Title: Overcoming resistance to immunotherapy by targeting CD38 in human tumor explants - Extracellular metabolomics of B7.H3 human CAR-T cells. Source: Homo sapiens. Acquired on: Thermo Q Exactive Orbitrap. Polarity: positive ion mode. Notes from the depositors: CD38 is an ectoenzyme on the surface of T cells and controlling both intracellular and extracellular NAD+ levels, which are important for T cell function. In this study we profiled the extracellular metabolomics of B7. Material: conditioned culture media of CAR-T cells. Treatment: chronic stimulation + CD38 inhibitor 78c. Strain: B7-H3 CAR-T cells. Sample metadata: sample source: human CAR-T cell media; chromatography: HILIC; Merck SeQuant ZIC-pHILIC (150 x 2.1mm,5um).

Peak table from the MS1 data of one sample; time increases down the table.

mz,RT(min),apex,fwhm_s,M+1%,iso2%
173.092,9.36,1.4e6,40,-,-
855.747,9.36,1.2e6,7,-,-
358.164,9.38,8.7e5,13,-,-
127.087,9.38,8.6e5,15,-,-
183.113,9.38,6.5e5,11,-,-
85.052,9.38,6.2e5,13,-,-
201.124,9.38,6.1e5,14,-,-
269.062,9.42,1.2e6,14,-,-
259.093,9.42,1.2e6,14,-,-
301.099,9.42,7.0e5,6,-,-
232.082,9.43,8.2e5,23,-,-
194.129,9.43,6.5e5,6,-,-
147.055,9.43,5.0e5,10,-,-
88.039,9.45,2.5e6,9,-,-
134.058,9.45,1.6e6,10,-,-
290.085,9.45,1.2e6,10,-,-
261.145,9.45,1.1e6,11,-,-
181.097,9.45,5.5e5,28,-,-
70.029,9.45,4.2e5,9,-,-
112.112,9.45,4.0e5,22,-,-
104.071,9.47,3.6e6,5,-,-
74.024,9.47,1.8e6,10,-,-
157.061,9.47,1.2e6,10,-,-
287.084,9.47,1.1e6,9,-,-
176.103,9.47,9.9e5,10,-,-
196.057,9.47,8.7e5,13,-,-
211.108,9.47,7.2e5,34,-,-
142.050,9.47,4.8e5,41,-,-
951.044,9.47,4.7e5,16,-,-
219.996,9.47,4.3e5,10,-,-
184.097,9.47,3.8e5,15,-,-
454.111,9.51,3.8e6,13,22,10
445.093,9.51,8.7e5,10,-,-
298.040,9.51,5.4e5,9,-,-
171.017,9.51,5.3e5,9,-,-
912.733,9.51,4.8e5,7,-,-
100.076,9.51,4.5e5,33,-,-
133.101,9.51,4.2e5,7,-,-
264.119,9.51,3.8e5,10,-,-
231.098,9.53,2.0e6,18,-,-
219.134,9.53,1.4e6,10,-,-
177.025,9.53,1.3e6,13,-,-
274.103,9.53,9.2e5,22,-,-
288.119,9.53,5.0e5,18,-,-
309.066,9.53,4.7e5,10,-,-
261.000,9.53,4.4e5,9,-,-
309.129,9.55,2.3e6,5,-,-
342.140,9.55,1.5e6,6,-,-
364.122,9.55,1.5e6,9,-,-
245.077,9.55,5.7e5,14,-,-
285.070,9.55,5.5e5,12,-,-
147.030,9.55,3.6e5,10,-,-
199.072,9.57,8.0e5,12,-,-
227.103,9.57,4.3e5,26,-,-
237.108,9.57,3.8e5,12,-,-
161.129,9.59,2.9e6,14,-,-
87.044,9.59,2.0e6,9,-,-
299.135,9.59,6.9e5,21,-,-
143.082,9.59,6.7e5,28,-,-
228.111,9.59,6.2e5,16,-,-
189.087,9.59,5.6e5,25,-,-
254.066,9.59,3.9e5,17,-,-
191.066,9.61,2.4e6,14,9,-
249.096,9.61,1.2e6,12,-,-
181.109,9.61,5.6e5,17,-,-
204.111,9.61,5.3e5,9,-,-
330.123,9.61,5.0e5,13,-,-
307.104,9.61,4.6e5,10,-,-
128.107,9.61,4.4e5,99,-,-
173.056,9.61,4.2e5,12,-,-
123.040,9.63,2.8e6,75,-,-
267.098,9.63,2.6e6,10,-,-
210.088,9.63,1.7e6,14,-,-
120.045,9.63,1.4e6,10,-,-
868.368,9.63,8.9e5,20,75,-
876.882,9.63,7.8e5,13,72,-
152.047,9.63,7.1e5,127,-,-
234.109,9.63,5.0e5,24,-,-
256.093,9.63,5.0e5,36,-,-
312.068,9.63,4.7e5,14,-,-
126.055,9.65,2.8e6,36,-,-
172.133,9.65,2.5e6,133,-,-
130.159,9.65,2.1e6,71,-,-
88.076,9.65,1.4e6,76,-,-
164.067,9.65,1.4e6,74,-,-
365.198,9.65,1.1e6,14,37,-
228.196,9.65,1.0e6,22,-,-
229.082,9.65,9.7e5,9,-,-
148.097,9.65,9.7e5,12,-,-
72.081,9.65,7.9e5,14,-,-
158.154,9.65,7.0e5,143,-,-
89.071,9.65,6.6e5,24,-,-
217.082,9.65,5.1e5,21,-,-
339.103,9.65,4.7e5,15,-,-
326.108,9.65,4.4e5,8,-,-
213.048,9.65,4.0e5,12,-,-
186.088,9.65,3.9e5,78,-,-
202.071,9.65,3.7e5,10,-,-
912.865,9.65,3.5e5,12,-,-
268.093,9.66,8.2e5,12,-,-
156.066,9.66,8.1e5,127,-,-
145.050,9.66,4.1e5,28,-,-
303.082,9.66,3.9e5,15,-,-
179.082,9.66,3.8e5,33,-,-
198.076,9.66,3.5e5,31,-,-
219.098,9.68,1.0e6,12,-,-
302.098,9.68,5.6e5,18,-,-
178.071,9.70,6.6e5,21,-,-
180.062,9.70,6.5e5,14,-,-
324.068,9.70,6.5e5,15,-,-
912.666,9.70,5.5e5,7,-,-
391.174,9.70,3.5e5,10,-,-
175.119,9.72,1.9e6,14,-,-
133.105,9.72,1.2e6,66,-,-
157.074,9.72,9.1e5,14,-,-
139.050,9.72,6.3e5,12,-,-
229.130,9.72,6.2e5,13,-,-
150.014,9.72,6.1e5,9,-,-
142.098,9.72,4.9e5,20,-,-
127.039,9.72,4.8e5,24,-,-
317.146,9.72,4.6e5,15,-,-
912.799,9.72,3.9e5,17,-,-
115.095,9.72,3.7e5,71,-,-
365.106,9.74,2.0e6,15,13,-
150.076,9.74,1.5e6,8,-,-
315.154,9.74,1.2e6,10,-,-
311.095,9.74,8.9e5,16,-,-
399.145,9.74,7.2e5,9,-,-
79.043,9.74,5.9e5,10,-,-
117.066,9.74,5.3e5,14,-,-
184.027,9.74,5.1e5,7,-,-
233.062,9.74,4.0e5,5,-,-
250.051,9.74,3.7e5,17,-,-
117.074,9.74,3.5e5,50,-,-
174.088,9.74,3.5e5,56,-,-
235.129,9.76,2.8e6,10,-,-
110.057,9.76,2.7e6,10,-,-
384.115,9.76,1.5e6,8,-,-
205.118,9.76,7.8e5,26,-,-
252.108,9.76,6.0e5,9,-,-
188.092,9.76,4.8e5,21,-,-
115.076,9.76,4.7e5,54,-,-
418.146,9.76,3.8e5,9,-,-
224.067,9.78,7.2e5,9,-,-
243.074,9.78,6.5e5,13,-,-
275.073,9.78,4.9e5,6,-,-
238.045,9.78,3.7e5,8,-,-
216.063,9.80,1.8e6,9,-,-
152.082,9.80,5.0e5,9,-,-
353.119,9.82,7.5e5,13,-,-
495.126,9.82,5.9e5,10,-,-
184.064,9.84,7.9e5,6,-,-
215.114,9.84,5.9e5,13,-,-
119.090,9.84,4.6e5,104,-,-
152.034,9.84,4.6e5,17,-,-
130.010,9.84,4.4e5,11,-,-
302.134,9.84,3.8e5,14,-,-
149.058,9.86,2.1e6,12,-,-
192.025,9.86,1.9e6,11,-,-
339.065,9.86,6.3e5,11,-,-
89.055,9.86,5.2e5,12,-,-
185.070,9.86,5.1e5,12,-,-
164.092,9.88,1.6e6,16,-,-
130.045,9.88,1.3e6,12,-,-
103.058,9.88,1.0e6,10,-,-
125.000,9.88,9.1e5,10,-,-
130.054,9.88,7.7e5,14,-,-
141.066,9.88,7.0e5,17,-,-
172.080,9.88,6.6e5,8,-,-
107.066,9.88,6.1e5,7,-,-
300.130,9.88,6.1e5,16,-,-
133.097,9.88,5.6e5,10,-,-
170.043,9.88,5.1e5,13,-,-
172.116,9.88,4.5e5,77,-,-
600.284,9.88,3.9e5,65,-,-
256.140,9.88,3.8e5,12,-,-
115.087,9.89,1.8e6,14,-,-
317.083,9.89,1.6e6,11,23,-
131.034,9.89,1.6e6,10,-,-
206.055,9.89,1.4e6,14,-,-
212.005,9.89,1.0e6,13,-,-
130.046,9.89,9.8e5,8,-,-
70.065,9.89,7.8e5,17,-,-
153.071,9.89,6.8e5,10,-,-
131.047,9.89,6.5e5,13,-,-
130.098,9.89,5.4e5,21,-,-
211.057,9.89,5.2e5,12,-,-
226.038,9.89,4.8e5,16,-,-
158.093,9.89,4.7e5,16,-,-
252.083,9.89,4.5e5,8,-,-
112.112,9.89,3.9e5,35,-,-
130.011,9.89,3.9e5,7,-,-
320.165,9.89,3.6e5,14,-,-
80.050,9.89,3.5e5,13,-,-
214.059,9.91,1.8e6,9,-,-
148.069,9.91,1.5e6,13,-,-
299.037,9.91,1.1e6,12,-,-
200.103,9.91,7.9e5,14,-,-
184.067,9.91,7.6e5,8,-,-
85.029,9.91,6.2e5,14,-,-
